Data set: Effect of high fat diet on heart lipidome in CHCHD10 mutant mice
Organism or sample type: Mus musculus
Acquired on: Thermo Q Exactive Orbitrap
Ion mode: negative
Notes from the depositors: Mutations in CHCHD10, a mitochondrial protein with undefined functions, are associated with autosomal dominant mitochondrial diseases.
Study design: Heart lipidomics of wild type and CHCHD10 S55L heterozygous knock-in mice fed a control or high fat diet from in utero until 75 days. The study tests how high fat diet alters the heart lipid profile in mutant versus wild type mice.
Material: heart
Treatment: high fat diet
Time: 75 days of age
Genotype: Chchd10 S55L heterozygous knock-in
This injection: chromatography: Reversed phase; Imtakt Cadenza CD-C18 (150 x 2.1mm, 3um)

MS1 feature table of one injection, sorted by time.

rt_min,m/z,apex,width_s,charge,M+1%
20.67,814.5438,7.6e4,14,1,20
20.67,874.5827,5.6e4,25,-,-
20.67,765.5408,4.4e4,6,-,-
20.67,1027.6309,3.7e4,8,-,-
20.69,705.5797,2.5e5,9,1,53
20.69,872.6840,2.0e5,11,1,63
20.69,770.5332,1.4e5,11,1,46
20.69,1061.6406,1.2e5,9,1,68
20.69,932.6248,1.0e5,8,-,-
20.69,936.6693,9.0e4,9,1,60
20.69,678.5611,8.1e4,12,-,-
20.69,983.6219,8.0e4,11,-,-
20.69,1451.8594,7.5e4,8,1,96
20.69,1078.6266,6.9e4,8,-,-
20.69,1400.8635,5.7e4,9,1,107
20.69,1373.8425,5.7e4,7,1,83
20.69,1337.8660,5.0e4,8,1,99
20.69,919.6001,3.9e4,9,-,-
20.69,909.5387,3.7e4,7,-,-
20.69,1070.5885,3.4e4,8,1,100
20.69,876.5506,3.2e4,8,-,-
20.71,688.5891,3.8e5,11,1,57
20.71,1591.2532,2.7e5,8,1,107
20.71,915.6297,2.5e5,21,-,-
20.71,902.6103,2.2e5,11,1,51
20.71,941.6358,2.1e5,9,-,-
20.71,851.6137,2.0e5,11,1,51
20.71,1010.6411,1.8e5,11,1,49
20.71,987.6352,1.7e5,12,1,61
20.71,841.5720,1.2e5,11,-,-
20.71,1002.6012,1.1e5,8,1,67
20.71,998.7536,1.1e5,11,1,78
20.71,1055.6238,8.6e4,7,1,48
20.71,692.3410,7.6e4,8,1,64
20.71,1009.6242,7.0e4,16,-,-
20.71,889.6725,6.6e4,9,-,-
20.71,1005.6074,6.1e4,7,1,56
20.71,824.6014,6.0e4,12,-,-
20.71,790.5972,5.4e4,8,-,-
20.71,214.6725,5.3e4,8,-,-
20.71,1508.1424,5.1e4,8,1,105
20.71,901.7017,4.9e4,6,-,-
20.71,1198.8049,4.9e4,7,-,-
20.71,970.5984,4.4e4,11,-,-
20.71,405.0165,4.3e4,9,-,-
20.71,958.6283,4.2e4,6,-,-
20.71,481.3330,3.8e4,6,-,-
20.71,633.6200,3.6e4,12,-,-
20.71,881.5301,3.4e4,20,-,-
20.73,1541.2376,1.9e5,7,1,101
20.73,909.6444,1.3e5,11,-,-
20.73,959.6432,1.2e5,11,1,42
20.73,214.4216,1.1e5,9,-,-
20.73,1044.6107,6.6e4,7,1,74
20.73,971.6545,6.5e4,13,1,84
20.73,309.1710,6.4e4,67,-,-
20.73,786.5207,6.1e4,13,-,-
20.73,857.0113,5.2e4,7,-,-
20.73,838.5231,4.0e4,7,-,-
20.73,757.5793,3.6e4,6,-,-
20.73,1123.8470,3.4e4,9,-,-
20.75,910.6537,1.8e5,12,-,-
20.75,870.6225,1.7e5,13,1,57
20.75,863.6904,1.4e5,10,1,56
20.75,857.6080,1.3e5,18,-,-
20.75,864.5340,6.2e4,7,-,-
20.75,819.6605,6.1e4,7,-,-
20.77,746.5145,5.4e4,20,-,-
20.79,846.6676,3.0e5,11,-,-
20.79,814.6418,1.3e5,9,1,56
20.79,1515.2214,1.2e5,10,1,105
20.79,1565.2354,1.1e5,9,1,103
20.79,1163.7509,8.9e4,18,-,-
20.79,712.5654,5.9e4,12,-,-
20.79,211.1322,3.2e4,3,-,-
20.80,883.6292,1.4e5,13,1,56
20.80,976.5855,1.1e5,13,1,75
20.80,750.5814,5.3e4,19,-,-
20.80,1030.6101,5.1e4,13,-,-
20.80,1051.6033,4.7e4,25,-,-
20.80,676.5575,4.6e4,6,-,-
20.80,832.2972,4.4e4,9,-,-
20.80,208.1686,4.3e4,11,-,-
20.82,883.6925,1.7e5,12,1,60
20.82,1192.7761,6.4e4,22,-,-
20.82,980.5946,5.3e4,7,-,-
20.84,889.6187,3.2e5,12,1,47
20.84,961.6186,1.6e5,11,1,61
20.84,972.7405,1.5e5,9,1,53
20.84,207.9179,1.0e5,11,-,-
20.84,1097.8299,4.7e4,8,-,-
20.84,231.0872,3.6e4,7,-,-
20.84,604.8895,3.5e4,7,-,-
20.84,990.6355,3.4e4,11,-,-
20.84,859.6177,3.4e4,7,-,-
20.86,704.5611,2.6e5,7,1,22
20.86,912.6705,1.1e5,13,1,56
20.86,957.6072,9.4e4,14,1,54
20.86,1568.2559,7.6e4,12,1,56
20.86,1018.5969,6.8e4,13,1,83
20.86,945.6420,6.4e4,9,1,94
20.86,866.5916,6.4e4,19,-,-
20.86,907.6150,6.3e4,14,-,-
20.86,840.6569,6.2e4,9,1,49
20.86,1044.5704,4.8e4,9,1,72
20.86,831.0436,3.9e4,7,1,46
20.86,885.6358,3.8e4,12,-,-
20.86,250.1450,3.6e4,79,-,-
20.86,1041.7309,3.2e4,11,-,-
20.88,807.6116,3.1e5,9,1,26
20.88,1215.7834,2.5e5,19,1,73
20.88,984.6256,2.4e5,14,1,53
20.88,1035.6240,1.8e5,13,1,52
20.88,894.6230,1.1e5,13,1,61
20.88,983.6118,1.1e5,12,-,-
20.88,849.5888,9.1e4,11,-,-
20.88,798.5607,7.5e4,19,1,50
20.88,1029.6051,7.2e4,12,-,-
20.88,1001.6150,7.1e4,12,-,-
20.88,974.5964,6.4e4,13,-,-
20.88,979.5919,6.2e4,12,-,-
20.88,1164.7558,6.1e4,16,-,-
20.88,709.5606,4.5e4,34,-,-
20.88,1097.5929,3.9e4,7,-,-
20.88,1125.8632,3.4e4,7,-,-
20.88,1047.5849,3.3e4,9,-,-
20.90,933.6294,1.6e5,17,1,51
20.90,870.6675,1.1e5,9,1,65
20.90,1052.6137,8.4e4,13,1,60
20.90,792.5933,5.9e4,11,1,56
20.90,843.5909,4.3e4,14,-,-
20.90,678.9448,3.3e4,14,-,-
20.90,816.5891,3.3e4,8,-,-
20.90,1112.8482,3.2e4,9,-,-
20.92,886.6551,2.9e5,25,1,61
20.92,822.5662,2.2e5,10,1,45
20.92,906.6099,1.2e5,14,-,-
20.92,865.5716,7.7e4,11,-,-
20.92,908.6084,4.8e4,12,-,-
20.92,1025.5945,4.3e4,14,-,-
20.92,779.3941,4.1e4,7,-,-
20.92,1103.6110,4.1e4,13,-,-
20.94,612.5582,2.1e5,10,1,49
20.94,629.5487,1.8e5,8,1,48
20.94,839.5563,1.1e5,11,-,-
20.94,817.5734,5.2e4,11,-,-
20.94,1000.6064,4.4e4,15,-,-
20.94,1120.6010,3.9e4,11,-,-
20.94,1040.7286,3.3e4,14,-,-
20.94,850.6002,3.3e4,10,-,-
20.94,954.6433,3.2e4,8,1,76
20.96,890.5513,5.6e4,8,-,-
20.98,1211.7500,1.1e5,18,1,69
20.98,723.5795,4.9e4,19,1,57
21.00,844.6514,1.7e5,20,1,57
21.00,769.6244,1.4e5,10,1,44
21.02,1463.9606,7.6e4,23,1,92
21.02,867.5924,3.8e4,31,-,-
21.04,614.5292,2.3e5,10,1,40
21.04,848.6185,7.8e4,8,-,-
21.04,692.5455,5.8e4,8,-,-
21.04,946.6919,4.6e4,19,1,54
21.06,840.5760,2.3e5,10,1,58
21.06,798.6036,2.3e5,13,1,48
21.06,872.5800,7.9e4,11,1,70
21.06,726.5821,7.5e4,8,1,43
21.06,908.5629,7.0e4,10,1,59
21.06,907.6949,5.4e4,12,1,77
21.06,725.6068,4.9e4,7,-,-
21.06,830.5433,4.4e4,11,-,-
21.06,1237.7627,3.8e4,20,1,65
21.06,708.6166,3.7e4,10,-,-
21.08,673.5744,1.8e5,14,1,35
21.08,857.5674,1.5e5,10,1,46
21.08,737.5954,8.6e4,16,1,49
21.08,693.5797,7.0e4,21,1,38
21.08,824.5767,6.5e4,15,1,54
21.08,835.5834,4.5e4,10,1,66
21.08,889.5704,4.4e4,12,-,-
21.08,925.5530,3.8e4,10,1,66
21.10,656.5848,1.7e5,13,1,43
21.10,831.5534,1.4e5,8,1,42
21.10,743.6085,1.0e5,11,1,43
21.10,676.5895,9.0e4,17,1,47
21.10,763.6107,8.9e4,15,-,-
21.10,1004.7272,7.0e4,10,1,68
21.10,646.5559,6.2e4,12,1,37
21.10,882.5466,5.5e4,10,1,57
21.10,809.5686,3.8e4,10,1,72
21.12,723.5363,3.8e5,10,1,49
21.12,822.6036,3.0e5,10,1,52
21.12,814.5597,1.7e5,10,1,54
21.12,653.5848,7.5e4,10,1,38
21.12,563.5515,5.5e4,8,1,50
21.12,875.7273,4.5e4,6,-,-
21.12,899.5375,4.4e4,7,-,-
21.12,896.6773,3.8e4,8,-,-
21.12,889.7448,3.4e4,10,1,68
21.12,622.5363,3.3e4,7,-,-
21.12,1031.7333,3.3e4,12,-,-
21.12,976.5485,3.2e4,8,-,-
21.14,640.5450,2.1e5,8,-,-
21.14,1180.7951,1.7e5,8,1,72
21.14,691.4651,3.6e4,8,-,-
21.14,866.5773,3.4e4,6,-,-
21.16,718.5623,5.8e4,8,-,-
21.16,750.6371,4.6e4,10,-,-
21.16,990.6509,3.3e4,6,-,-
21.16,1197.7820,3.2e4,6,-,-
21.18,871.6952,2.8e5,17,1,55
21.18,871.6634,2.6e5,8,1,48
21.18,922.6598,8.6e4,8,1,69
21.18,792.5931,4.5e4,10,1,67
21.18,764.6162,3.7e4,15,-,-
21.20,742.5770,7.1e4,11,1,38
21.20,824.6167,7.1e4,12,1,47
21.20,889.6852,3.4e4,6,-,-
21.22,901.6631,1.3e5,11,1,37
21.22,850.6653,1.3e5,12,1,47
21.22,612.5579,9.4e4,6,1,40
21.22,939.6838,5.4e4,19,1,62
21.24,877.7048,3.8e5,10,1,57
21.24,789.6266,5.8e4,15,1,66
21.24,823.6470,3.2e4,14,-,-
21.26,818.6299,3.9e5,11,1,56
21.26,896.6441,2.1e5,11,1,79
21.26,856.6243,2.0e5,8,1,56
21.26,945.6927,5.6e4,10,-,-
21.26,964.6351,4.2e4,10,1,86
21.26,782.6536,3.3e4,8,1,75
21.28,785.6496,2.1e5,11,1,42
21.28,929.6376,9.1e4,11,-,-
21.28,1015.6307,6.3e4,10,1,45
21.28,1032.6219,5.3e4,11,1,70
21.28,894.6964,4.8e4,7,1,64
21.28,675.6671,4.6e4,13,1,54
21.28,1005.6038,3.5e4,12,1,47
21.28,1014.6159,3.3e4,8,-,-
21.28,1134.6160,3.3e4,11,-,-
21.30,930.6546,3.8e5,11,1,48
21.30,981.6525,3.6e5,11,1,53
21.30,998.6424,1.7e5,10,1,48
21.30,903.6362,1.6e5,11,1,52
21.30,947.6453,1.5e5,10,1,53
21.30,1049.6403,1.1e5,11,1,57
21.30,920.6267,9.7e4,11,1,48
21.30,922.6956,9.0e4,11,1,56
21.30,1066.6287,8.3e4,11,1,54
21.30,971.6225,7.2e4,11,1,64
21.30,986.7561,5.8e4,11,1,47
21.30,975.6355,5.8e4,11,1,60
21.30,988.6122,5.3e4,11,1,47
21.30,1043.6237,4.0e4,11,1,75
21.30,1083.6201,3.4e4,16,-,-
21.30,1039.6117,3.4e4,12,-,-
21.32,783.6120,7.6e4,10,1,21
21.32,254.0649,6.6e4,104,-,-
21.32,1165.7680,5.8e4,17,1,83
21.32,997.6275,5.4e4,11,-,-
21.32,717.6012,5.3e4,10,1,54
21.32,1117.6307,4.0e4,12,1,59
21.34,706.5279,6.1e4,6,-,-
21.34,875.6856,6.0e4,6,-,-
21.34,726.6274,5.3e4,10,1,49
21.34,679.5088,5.1e4,7,1,57
21.34,570.9021,4.4e4,14,-,-
21.34,869.6057,3.2e4,14,-,-
21.36,634.8825,2.7e5,16,1,43
21.36,874.5966,1.7e5,10,1,46
21.36,602.8924,1.3e5,20,1,48
21.36,891.5868,9.4e4,11,1,52
21.36,769.3536,8.6e4,6,1,43
21.36,893.6682,7.6e4,8,1,69
21.36,473.2833,7.5e4,12,1,34
21.36,601.8966,6.3e4,19,-,-
21.36,627.5330,5.7e4,7,-,-
21.36,804.3743,5.3e4,11,1,54
21.36,942.5841,5.0e4,11,1,65
21.36,744.6206,4.6e4,10,-,-
21.36,361.1636,4.0e4,99,-,-
21.36,716.5980,4.0e4,12,-,-
21.36,316.9481,3.9e4,38,-,-
21.36,794.6105,3.3e4,8,-,-
21.36,898.5972,3.2e4,7,-,-
21.36,648.9326,3.2e4,12,-,-
21.38,820.6468,3.1e5,10,1,47
21.38,633.8864,1.2e5,19,-,-
21.38,632.8872,1.2e5,17,-,-
21.38,600.8975,5.4e4,13,-,-
21.38,888.6329,4.1e4,8,1,55
21.38,378.1538,3.4e4,89,-,-
21.40,754.3582,6.5e4,8,1,37
21.40,896.6809,5.5e4,8,1,45
21.40,1487.3604,3.3e4,8,1,96
21.42,780.3739,7.6e4,11,1,49
21.42,248.9607,3.8e4,43,-,-
21.46,875.6662,5.4e4,11,-,-
21.46,898.6916,3.9e4,11,1,78
21.50,876.6136,7.4e4,11,1,42
21.50,893.6034,5.1e4,11,1,52
21.50,1086.7288,3.2e4,5,-,-
21.52,1018.7431,1.7e5,8,1,55
21.52,717.4332,1.1e5,8,1,49
21.52,779.6524,5.1e4,9,-,-
21.52,596.5638,3.6e4,8,-,-
21.54,706.5612,2.9e5,9,1,41
21.54,1191.7838,2.0e5,20,1,74
21.54,592.5657,2.0e5,8,1,40
21.54,752.5513,1.2e5,7,1,53
21.54,644.5956,1.0e5,7,1,54
21.54,753.4097,7.4e4,8,1,44
21.54,805.5854,6.7e4,12,-,-
21.54,737.4909,6.4e4,8,1,38
21.54,769.4649,5.4e4,8,1,72
21.54,836.6169,4.1e4,9,1,46
21.54,805.4420,4.0e4,8,-,-
21.54,687.5901,3.5e4,12,-,-
21.54,956.6595,3.4e4,9,-,-
21.56,1213.7662,5.2e4,19,1,79
21.56,807.4385,3.6e4,6,-,-
21.56,786.6037,3.5e4,10,-,-
21.56,789.5202,3.3e4,8,-,-
21.58,841.5706,1.1e5,9,1,47
21.58,1217.7991,5.6e4,18,-,-
21.58,953.6973,5.1e4,12,1,62
21.58,892.5676,4.3e4,7,-,-
21.58,299.9193,4.0e4,91,-,-
21.60,885.7073,3.1e5,12,1,52
21.60,888.6709,2.5e5,13,1,57
21.60,824.5805,1.3e5,9,1,57
21.60,798.5645,8.8e4,8,1,51
21.60,815.5542,8.1e4,7,1,51
21.60,743.4481,7.5e4,7,1,47
21.60,623.5772,4.6e4,8,-,-
21.60,905.6615,4.4e4,11,1,62
21.60,781.4227,3.6e4,8,-,-
21.60,909.5578,3.4e4,6,-,-
21.60,779.4246,3.3e4,5,-,-
21.62,1033.7472,9.5e4,12,-,-
21.62,864.6650,7.6e4,12,-,-
21.62,622.5783,6.6e4,8,-,-
21.62,902.6975,5.2e4,14,1,48
21.62,830.6751,4.4e4,8,-,-
21.62,879.6466,4.4e4,9,1,57
21.64,618.5811,1.5e5,11,1,38
21.64,938.6867,1.4e5,9,1,67
21.64,891.6851,6.8e4,11,1,74
21.64,720.3716,6.2e4,8,-,-
21.64,1218.8027,3.8e4,17,-,-
21.64,933.6285,3.3e4,17,-,-
21.66,874.7005,2.4e5,8,1,51
21.66,848.6942,8.1e4,11,-,-
21.66,973.6727,7.9e4,9,1,71
21.66,910.6619,6.4e4,8,-,-
21.66,1007.6221,6.3e4,8,1,67
21.66,763.5079,4.6e4,13,-,-
21.66,1070.6128,3.8e4,15,-,-
21.66,1149.6353,3.2e4,13,-,-
21.68,1012.6567,3.6e5,11,1,50
21.68,1007.7332,2.2e5,8,1,69
21.68,1063.6556,1.8e5,11,1,56
21.68,989.6508,1.5e5,11,1,59
21.68,1004.6182,1.4e5,9,1,63
21.68,911.6613,1.4e5,11,1,52
21.68,985.6373,1.3e5,13,1,61
21.68,1011.6398,1.0e5,11,-,-
21.68,1002.6283,9.7e4,13,-,-
21.68,1029.6470,9.6e4,14,-,-
21.68,1058.6442,7.8e4,8,1,32
21.68,1034.7530,7.0e4,14,-,-
21.68,1068.7574,6.8e4,9,1,48
21.68,894.6207,5.5e4,13,1,49
21.68,1072.6042,4.9e4,12,1,90
21.68,1139.8764,4.8e4,9,1,80
21.68,805.6703,4.7e4,7,1,62
21.68,903.7195,4.5e4,10,-,-
21.68,1074.6266,4.3e4,11,1,77
21.68,979.6511,3.8e4,7,-,-
21.68,1089.5960,3.4e4,11,1,61
21.68,865.6754,3.3e4,7,-,-
21.70,917.6510,4.0e5,11,1,47
21.70,943.6526,1.9e5,9,-,-
21.70,749.5892,1.9e5,8,1,66
21.70,782.6077,1.9e5,19,1,49
21.70,1000.7708,1.8e5,9,1,57
21.70,1080.6433,1.3e5,13,-,-
21.70,832.6089,1.2e5,38,-,-
21.70,830.5933,1.0e5,64,-,-
21.70,1046.6338,9.7e4,13,1,71
21.70,214.9258,7.8e4,9,-,-
21.70,834.6449,6.6e4,9,-,-
21.70,1057.6370,6.4e4,12,-,-
21.70,1006.6363,6.2e4,9,-,-
21.70,1125.8616,5.9e4,9,1,76
21.70,960.6432,5.8e4,11,-,-
21.70,907.6228,5.5e4,11,1,57
21.70,1079.6282,4.8e4,7,-,-
21.70,826.5947,4.4e4,8,-,-
21.70,1072.7621,4.4e4,8,1,83
21.70,1147.7799,4.4e4,9,1,75
